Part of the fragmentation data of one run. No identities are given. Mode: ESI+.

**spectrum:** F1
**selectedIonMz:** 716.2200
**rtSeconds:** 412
| peak_mz | I(rel) |
| :--- | :--- |
| 283.1327 | 14 |
| 284.2998 | 9 |
| 285.1848 | 74 |
| 309.2078 | 44 |
| 310.2097 | 13 |
| 517.4351 | 19 |
| 518.4069 | 62 |
| 519.4633 | 27 |
| 535.3176 | 33 |
| 536.4044 | 100 |
| 537.3915 | 30 |
| 680.4256 | 9 |
| 681.4344 | 7 |
| 698.2621 | 9 |
END

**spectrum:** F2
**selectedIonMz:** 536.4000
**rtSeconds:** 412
| peak_mz | I(rel) |
| :--- | :--- |
| 283.2325 | 6 |
| 285.1470 | 6 |
| 309.2980 | 11 |
| 443.4144 | 13 |
| 444.3376 | 25 |
| 445.4886 | 5 |
| 462.4141 | 17 |
| 517.4408 | 34 |
| 518.4277 | 100 |
| 519.4310 | 9 |
END

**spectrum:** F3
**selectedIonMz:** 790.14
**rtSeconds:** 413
| peak_mz | I(rel) |
| :--- | :--- |
| 307.3274 | 5 |
| 331.2106 | 7 |
| 333.2452 | 44 |
| 334.2406 | 19 |
| 335.2470 | 16 |
| 336.3490 | 6 |
| 517.4031 | 6 |
| 591.4276 | 15 |
| 592.4717 | 12 |
| 609.4053 | 100 |
| 610.4244 | 93 |
| 753.3594 | 15 |
| 754.3963 | 14 |
| 771.1911 | 8 |
END

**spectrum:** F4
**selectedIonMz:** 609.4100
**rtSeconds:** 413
| peak_mz | I(rel) |
| :--- | :--- |
| 241.2075 | 17 |
| 259.1411 | 12 |
| 331.2285 | 34 |
| 333.2674 | 28 |
| 335.2687 | 25 |
| 339.2527 | 11 |
| 499.4070 | 14 |
| 500.4869 | 21 |
| 517.4329 | 63 |
| 518.4332 | 40 |
| 535.4618 | 20 |
| 536.6358 | 19 |
| 591.3843 | 100 |
| 592.4327 | 61 |
END

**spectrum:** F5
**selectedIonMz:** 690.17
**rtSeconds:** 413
| peak_mz | I(rel) |
| :--- | :--- |
| 257.2873 | 28 |
| 283.1600 | 41 |
| 284.1675 | 21 |
| 285.2553 | 86 |
| 286.3273 | 31 |
| 311.3351 | 27 |
| 492.4703 | 30 |
| 509.0467 | 59 |
| 510.1344 | 100 |
| 629.3635 | 22 |
| 653.2828 | 30 |
| 657.3588 | 20 |
| 670.5955 | 29 |
| 671.3459 | 46 |
END

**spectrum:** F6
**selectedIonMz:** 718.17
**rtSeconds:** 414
| peak_mz | I(rel) |
| :--- | :--- |
| 283.2908 | 5 |
| 285.1764 | 100 |
| 286.2295 | 42 |
| 309.2112 | 42 |
| 310.2280 | 20 |
| 519.4443 | 21 |
| 520.5737 | 25 |
| 536.3142 | 12 |
| 537.2333 | 56 |
| 538.2816 | 44 |
| 681.3522 | 9 |
| 682.4742 | 10 |
| 698.6602 | 14 |
| 699.3582 | 10 |
END

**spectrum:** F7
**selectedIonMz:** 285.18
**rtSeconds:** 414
| peak_mz | I(rel) |
| :--- | :--- |
| 81.0264 | 35 |
| 83.0721 | 8 |
| 95.0571 | 79 |
| 97.0841 | 18 |
| 103.0223 | 11 |
| 109.0886 | 43 |
| 111.1149 | 19 |
| 123.1028 | 39 |
| 137.1686 | 21 |
| 138.0990 | 8 |
| 211.1863 | 29 |
| 212.1612 | 17 |
| 229.1636 | 100 |
| 230.1884 | 20 |
END

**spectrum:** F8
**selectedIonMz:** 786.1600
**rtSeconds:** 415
| peak_mz | I(rel) |
| :--- | :--- |
| 241.1371 | 5 |
| 257.1120 | 4 |
| 305.1789 | 15 |
| 331.2025 | 13 |
| 333.1674 | 56 |
| 335.2512 | 7 |
| 359.3034 | 14 |
| 497.3043 | 6 |
| 515.5021 | 9 |
| 589.4440 | 15 |
| 607.4205 | 100 |
| 751.3477 | 18 |
| 769.3076 | 5 |
END

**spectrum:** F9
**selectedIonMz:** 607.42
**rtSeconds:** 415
| peak_mz | I(rel) |
| :--- | :--- |
| 241.1034 | 20 |
| 255.2911 | 19 |
| 257.1006 | 31 |
| 259.1517 | 15 |
| 331.1352 | 22 |
| 333.3065 | 59 |
| 335.3162 | 26 |
| 359.2362 | 18 |
| 361.3182 | 17 |
| 491.3314 | 18 |
| 497.4011 | 32 |
| 515.4755 | 77 |
| 533.2175 | 26 |
| 589.4627 | 100 |
END

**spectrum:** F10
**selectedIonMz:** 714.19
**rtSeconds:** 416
| peak_mz | I(rel) |
| :--- | :--- |
| 283.2716 | 22 |
| 309.2373 | 28 |
| 517.4159 | 89 |
| 534.7845 | 14 |
| 535.4764 | 100 |
| 679.3290 | 12 |
END

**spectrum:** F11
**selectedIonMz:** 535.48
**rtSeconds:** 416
| peak_mz | I(rel) |
| :--- | :--- |
| 283.2439 | 9 |
| 309.3309 | 5 |
| 425.3464 | 4 |
| 443.3306 | 26 |
| 461.3344 | 16 |
| 517.4072 | 100 |
END

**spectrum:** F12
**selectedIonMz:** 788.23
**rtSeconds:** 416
| peak_mz | I(rel) |
| :--- | :--- |
| 305.2446 | 10 |
| 331.1449 | 14 |
| 333.1582 | 79 |
| 334.1726 | 23 |
| 335.2187 | 17 |
| 359.2008 | 8 |
| 590.4264 | 10 |
| 591.5015 | 16 |
| 607.3719 | 35 |
| 608.4287 | 57 |
| 609.4006 | 100 |
| 751.3200 | 8 |
| 752.4123 | 14 |
| 753.4311 | 11 |
END

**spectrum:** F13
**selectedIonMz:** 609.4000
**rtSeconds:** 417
| peak_mz | I(rel) |
| :--- | :--- |
| 255.1758 | 14 |
| 257.0645 | 19 |
| 259.2171 | 22 |
| 297.2494 | 18 |
| 305.2944 | 22 |
| 333.2678 | 37 |
| 335.2980 | 30 |
| 360.1596 | 17 |
| 499.5062 | 47 |
| 516.4059 | 39 |
| 517.4453 | 62 |
| 535.3281 | 16 |
| 590.4507 | 62 |
| 591.4744 | 100 |
END

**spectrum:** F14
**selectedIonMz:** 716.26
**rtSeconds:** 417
| peak_mz | I(rel) |
| :--- | :--- |
| 283.1999 | 14 |
| 284.3056 | 10 |
| 285.2075 | 62 |
| 309.2089 | 43 |
| 310.2095 | 11 |
| 517.5843 | 28 |
| 518.4342 | 58 |
| 519.5148 | 25 |
| 535.3246 | 36 |
| 536.3864 | 100 |
| 537.3034 | 26 |
| 680.3120 | 9 |
| 681.3932 | 7 |
| 698.1603 | 8 |
END

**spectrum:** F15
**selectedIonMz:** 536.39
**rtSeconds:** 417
| peak_mz | I(rel) |
| :--- | :--- |
| 283.1507 | 5 |
| 426.2534 | 5 |
| 443.2754 | 12 |
| 444.3922 | 25 |
| 445.4007 | 5 |
| 462.3998 | 14 |
| 517.4292 | 26 |
| 518.3932 | 100 |
| 519.4800 | 6 |
END

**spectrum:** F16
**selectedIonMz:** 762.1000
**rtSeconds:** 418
| peak_mz | I(rel) |
| :--- | :--- |
| 305.1609 | 7 |
| 309.2440 | 17 |
| 333.2026 | 11 |
| 335.1917 | 55 |
| 337.1941 | 8 |
| 491.4354 | 12 |
| 565.3987 | 22 |
| 581.4055 | 12 |
| 583.3248 | 100 |
| 669.3875 | 6 |
| 725.3442 | 6 |
| 727.4484 | 14 |
| 743.2865 | 19 |
| 744.3109 | 7 |
END

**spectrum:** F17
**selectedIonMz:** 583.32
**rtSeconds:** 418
| peak_mz | I(rel) |
| :--- | :--- |
| 309.2779 | 22 |
| 335.2307 | 18 |
| 337.3596 | 20 |
| 341.3607 | 11 |
| 365.3919 | 18 |
| 429.4514 | 10 |
| 431.1580 | 10 |
| 471.4901 | 11 |
| 473.4401 | 25 |
| 491.4787 | 51 |
| 509.3886 | 24 |
| 527.1620 | 15 |
| 547.2773 | 17 |
| 565.4454 | 100 |
END

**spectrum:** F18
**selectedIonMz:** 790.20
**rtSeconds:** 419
| peak_mz | I(rel) |
| :--- | :--- |
| 331.2000 | 7 |
| 333.2264 | 40 |
| 334.2205 | 22 |
| 335.2218 | 15 |
| 336.3308 | 8 |
| 517.3688 | 6 |
| 591.3999 | 9 |
| 592.4959 | 14 |
| 608.8151 | 8 |
| 609.4843 | 69 |
| 610.3956 | 100 |
| 753.3470 | 10 |
| 754.3998 | 13 |
| 771.2932 | 7 |
END

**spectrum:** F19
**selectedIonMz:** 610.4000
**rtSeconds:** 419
| peak_mz | I(rel) |
| :--- | :--- |
| 239.0331 | 19 |
| 241.1724 | 16 |
| 257.0490 | 19 |
| 259.2916 | 26 |
| 260.1858 | 13 |
| 331.2684 | 30 |
| 333.2631 | 34 |
| 335.2312 | 38 |
| 499.4023 | 28 |
| 517.3659 | 58 |
| 518.5078 | 38 |
| 536.4511 | 18 |
| 591.4407 | 100 |
| 592.5202 | 81 |
END

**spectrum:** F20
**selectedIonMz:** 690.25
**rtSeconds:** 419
| peak_mz | I(rel) |
| :--- | :--- |
| 257.2772 | 15 |
| 281.1800 | 17 |
| 283.2395 | 36 |
| 284.2503 | 23 |
| 285.1772 | 46 |
| 286.1791 | 27 |
| 492.3611 | 32 |
| 509.0810 | 37 |
| 510.1904 | 100 |
| 653.5681 | 14 |
| 654.4130 | 16 |
| 657.2432 | 18 |
| 671.5495 | 31 |
| 672.5543 | 14 |
END

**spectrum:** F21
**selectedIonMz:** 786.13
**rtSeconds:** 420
| peak_mz | I(rel) |
| :--- | :--- |
| 241.2422 | 5 |
| 305.2805 | 15 |
| 331.2068 | 12 |
| 333.2760 | 53 |
| 335.3255 | 7 |
| 359.3138 | 9 |
| 497.3693 | 5 |
| 515.4452 | 7 |
| 589.4238 | 13 |
| 607.4677 | 100 |
| 751.3861 | 18 |
| 769.0892 | 9 |
END

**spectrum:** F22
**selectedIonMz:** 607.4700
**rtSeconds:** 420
| peak_mz | I(rel) |
| :--- | :--- |
| 239.1938 | 17 |
| 241.2259 | 16 |
| 257.2168 | 24 |
| 259.0645 | 14 |
| 331.1951 | 20 |
| 333.2082 | 43 |
| 335.3074 | 19 |
| 373.4025 | 14 |
| 417.4682 | 13 |
| 479.4034 | 14 |
| 497.4517 | 40 |
| 515.3953 | 70 |
| 533.4757 | 18 |
| 589.3977 | 100 |
END

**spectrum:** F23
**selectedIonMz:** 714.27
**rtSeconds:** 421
| peak_mz | I(rel) |
| :--- | :--- |
| 283.2357 | 17 |
| 309.2283 | 26 |
| 517.4069 | 71 |
| 535.3359 | 100 |
| 679.4001 | 10 |
END

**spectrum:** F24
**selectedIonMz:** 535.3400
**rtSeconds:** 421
| peak_mz | I(rel) |
| :--- | :--- |
| 283.1967 | 5 |
| 309.2864 | 5 |
| 425.3195 | 4 |
| 443.4024 | 19 |
| 461.4756 | 15 |
| 499.3895 | 5 |
| 517.3972 | 100 |
END

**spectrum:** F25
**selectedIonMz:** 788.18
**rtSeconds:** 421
| peak_mz | I(rel) |
| :--- | :--- |
| 305.1520 | 19 |
| 331.2228 | 15 |
| 333.2209 | 75 |
| 334.2328 | 32 |
| 335.2972 | 11 |
| 359.2672 | 10 |
| 589.4024 | 10 |
| 590.4708 | 14 |
| 607.4233 | 71 |
| 608.3799 | 100 |
| 609.4139 | 17 |
| 751.3766 | 12 |
| 752.3757 | 21 |
| 769.1750 | 15 |
END

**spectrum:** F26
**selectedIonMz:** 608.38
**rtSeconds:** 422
| peak_mz | I(rel) |
| :--- | :--- |
| 259.1973 | 25 |
| 331.1423 | 50 |
| 333.2934 | 47 |
| 335.1692 | 27 |
| 359.2119 | 30 |
| 375.2800 | 31 |
| 498.4016 | 28 |
| 515.3649 | 50 |
| 516.3453 | 75 |
| 517.3855 | 54 |
| 533.6458 | 27 |
| 589.4752 | 100 |
| 590.5634 | 63 |
| 591.5507 | 31 |
END

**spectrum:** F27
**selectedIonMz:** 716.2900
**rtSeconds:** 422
| peak_mz | I(rel) |
| :--- | :--- |
| 283.1512 | 17 |
| 284.1681 | 9 |
| 285.1604 | 61 |
| 309.2057 | 38 |
| 310.1989 | 14 |
| 517.4241 | 17 |
| 518.4108 | 68 |
| 519.4803 | 23 |
| 535.3178 | 25 |
| 536.3550 | 100 |
| 537.3073 | 25 |
| 680.3599 | 12 |
| 697.8333 | 9 |
| 698.7874 | 5 |
END

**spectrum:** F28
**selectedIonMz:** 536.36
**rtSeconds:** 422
| peak_mz | I(rel) |
| :--- | :--- |
| 283.2903 | 6 |
| 310.2681 | 5 |
| 426.5229 | 5 |
| 443.3076 | 7 |
| 444.4133 | 37 |
| 445.4052 | 4 |
| 461.2231 | 7 |
| 462.4576 | 17 |
| 500.4575 | 7 |
| 517.3686 | 25 |
| 518.4112 | 100 |
| 519.4642 | 7 |
END

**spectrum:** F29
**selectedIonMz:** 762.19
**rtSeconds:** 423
| peak_mz | I(rel) |
| :--- | :--- |
| 305.2411 | 7 |
| 309.2269 | 16 |
| 333.1348 | 9 |
| 335.2797 | 46 |
| 337.2642 | 6 |
| 491.4767 | 14 |
| 565.3759 | 24 |
| 581.3193 | 8 |
| 582.3676 | 8 |
| 583.3958 | 100 |
| 727.4086 | 12 |
| 742.8262 | 7 |
| 743.4915 | 10 |
| 744.6879 | 5 |
END

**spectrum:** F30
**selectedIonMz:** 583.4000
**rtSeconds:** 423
| peak_mz | I(rel) |
| :--- | :--- |
| 224.9077 | 8 |
| 229.2761 | 9 |
| 255.2099 | 7 |
| 309.2047 | 19 |
| 335.3038 | 16 |
| 337.2632 | 8 |
| 339.2410 | 9 |
| 435.2525 | 8 |
| 473.3778 | 31 |
| 490.8729 | 25 |
| 491.5208 | 65 |
| 499.4336 | 7 |
| 509.3708 | 20 |
| 565.3143 | 100 |
END

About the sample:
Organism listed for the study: Uncultured marine microbial community
Acquired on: LTQ
Material: marine particulate organic matter
Setting: water column depth 140 m
Extract: intact polar lipids
Method: positive ionization, LTQ
Study: Intact Polar Lipids from Marine Particulate Org Surface
Accession: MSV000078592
